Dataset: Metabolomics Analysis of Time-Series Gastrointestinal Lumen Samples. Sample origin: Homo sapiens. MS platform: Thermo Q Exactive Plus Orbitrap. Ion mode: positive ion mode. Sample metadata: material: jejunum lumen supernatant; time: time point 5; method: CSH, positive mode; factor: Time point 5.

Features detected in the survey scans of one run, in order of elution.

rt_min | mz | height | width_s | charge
0.09 | 125.1078 | 1.2e5 | 22 | -
0.12 | 135.1021 | 5.9e5 | 4 | -
0.13 | 214.0342 | 4.8e5 | 9 | -
0.13 | 214.1445 | 3.4e5 | 4 | -
0.13 | 198.1787 | 1.6e5 | 2 | -
0.13 | 214.1162 | 1.3e5 | 5 | -
0.17 | 142.0043 | 2.7e5 | 15 | -
0.18 | 135.1021 | 5.8e5 | 6 | -
0.20 | 214.1498 | 4.7e5 | 11 | -
0.20 | 283.2756 | 1.0e5 | 2 | -
0.22 | 135.1020 | 5.3e5 | 2 | -
0.22 | 138.0919 | 9.9e4 | 12 | -
0.23 | 198.1777 | 2.2e5 | 3 | -
0.25 | 198.1968 | 1.2e5 | 6 | -
0.25 | 214.0307 | 3.9e5 | 6 | -
0.27 | 135.1020 | 5.8e5 | 6 | -
0.30 | 198.1773 | 2.3e5 | 11 | -
0.34 | 214.0304 | 3.3e5 | 3 | -
0.34 | 214.1456 | 4.2e5 | 3 | 1
0.36 | 214.0714 | 1.9e5 | 6 | -
0.36 | 198.1968 | 1.3e5 | 5 | -
0.36 | 214.0679 | 1.3e5 | 6 | -
0.38 | 462.2690 | 1.5e5 | 2 | -
0.38 | 159.0272 | 1.0e5 | 15 | -
0.39 | 263.0765 | 6.2e5 | 2 | -
0.39 | 160.0974 | 5.1e5 | 2 | -
0.39 | 411.1126 | 4.1e5 | 2 | -
0.39 | 498.2905 | 4.0e5 | 2 | -
0.39 | 147.0658 | 3.8e5 | 2 | -
0.39 | 208.0648 | 3.6e5 | 2 | -
0.39 | 386.1480 | 3.5e5 | 2 | -
0.39 | 317.0675 | 3.4e5 | 2 | -
0.39 | 163.0395 | 2.9e5 | 2 | -
0.39 | 464.2848 | 2.7e5 | 2 | -
0.39 | 397.0974 | 2.7e5 | 2 | -
0.39 | 357.1046 | 2.5e5 | 1 | -
0.39 | 137.0464 | 2.3e5 | 2 | -
0.39 | 328.1615 | 1.7e5 | 2 | -
0.39 | 265.0243 | 1.5e5 | 2 | -
0.39 | 122.0969 | 1.4e5 | 5 | -
0.39 | 137.0603 | 9.8e4 | 2 | -
0.39 | 308.2082 | 9.7e4 | 3 | -
0.39 | 231.0657 | 6.7e5 | 2 | -
0.39 | 120.0813 | 6.4e5 | 2 | -
0.39 | 236.1685 | 6.1e5 | 3 | -
0.39 | 145.0501 | 5.7e5 | 3 | -
0.39 | 189.0951 | 5.4e5 | 2 | -
0.39 | 335.0960 | 4.3e5 | 2 | -
0.39 | 377.0857 | 4.0e5 | 1 | -
0.39 | 138.0555 | 4.0e5 | 2 | -
0.39 | 127.0395 | 3.9e5 | 2 | -
0.39 | 297.1550 | 3.9e5 | 2 | -
0.39 | 330.1194 | 3.7e5 | 2 | -
0.39 | 390.1071 | 3.6e5 | 2 | -
0.39 | 247.0608 | 3.2e5 | 2 | -
0.39 | 372.1877 | 3.0e5 | 2 | -
0.39 | 289.0558 | 3.0e5 | 2 | -
0.39 | 350.2555 | 2.6e5 | 4 | -
0.39 | 345.1563 | 2.3e5 | 1 | -
0.39 | 198.1775 | 2.2e5 | 4 | -
0.39 | 209.1028 | 2.2e5 | 2 | -
0.39 | 420.1878 | 2.2e5 | 3 | -
0.39 | 611.1996 | 2.1e5 | 2 | -
0.39 | 303.0867 | 1.9e5 | 4 | -
0.39 | 321.0817 | 1.9e5 | 2 | -
0.39 | 340.1252 | 1.7e5 | 2 | -
0.39 | 487.0866 | 1.7e5 | 2 | -
0.39 | 419.1172 | 1.5e5 | 2 | -
0.39 | 123.0445 | 1.4e5 | 2 | -
0.39 | 469.1703 | 1.1e5 | 2 | -
0.39 | 343.1018 | 1.1e5 | 2 | -
0.40 | 245.0754 | 7.2e5 | 2 | -
0.40 | 261.0590 | 7.1e5 | 2 | -
0.40 | 539.1915 | 6.7e5 | 2 | -
0.40 | 299.0749 | 6.6e5 | 2 | -
0.40 | 274.0695 | 6.1e5 | 1 | -
0.40 | 139.1236 | 5.2e5 | 5 | -
0.40 | 383.1176 | 5.1e5 | 2 | -
0.40 | 413.2017 | 5.1e5 | 2 | -
0.40 | 187.0695 | 4.6e5 | 2 | -
0.40 | 314.1820 | 4.5e5 | 2 | -
0.40 | 463.1592 | 4.4e5 | 2 | -
0.40 | 245.0651 | 4.3e5 | 3 | -
0.40 | 335.0752 | 4.2e5 | 2 | -
0.40 | 259.0809 | 4.1e5 | 2 | -
0.40 | 319.1011 | 3.9e5 | 2 | -
0.40 | 189.0742 | 3.9e5 | 2 | -
0.40 | 215.0644 | 3.7e5 | 2 | -
0.40 | 301.0907 | 3.7e5 | 2 | -
0.40 | 399.1271 | 3.7e5 | 2 | -
0.40 | 569.2020 | 3.5e5 | 2 | -
0.40 | 270.1557 | 3.3e5 | 3 | -
0.40 | 295.0806 | 3.3e5 | 2 | -
0.40 | 281.0642 | 3.2e5 | 3 | -
0.40 | 185.0654 | 3.2e5 | 2 | -
0.40 | 425.1433 | 3.2e5 | 1 | -
0.40 | 417.1170 | 3.1e5 | 3 | -
0.40 | 369.1171 | 2.9e5 | 2 | -
0.40 | 334.1874 | 2.8e5 | 1 | -
0.40 | 269.0642 | 2.7e5 | 2 | -
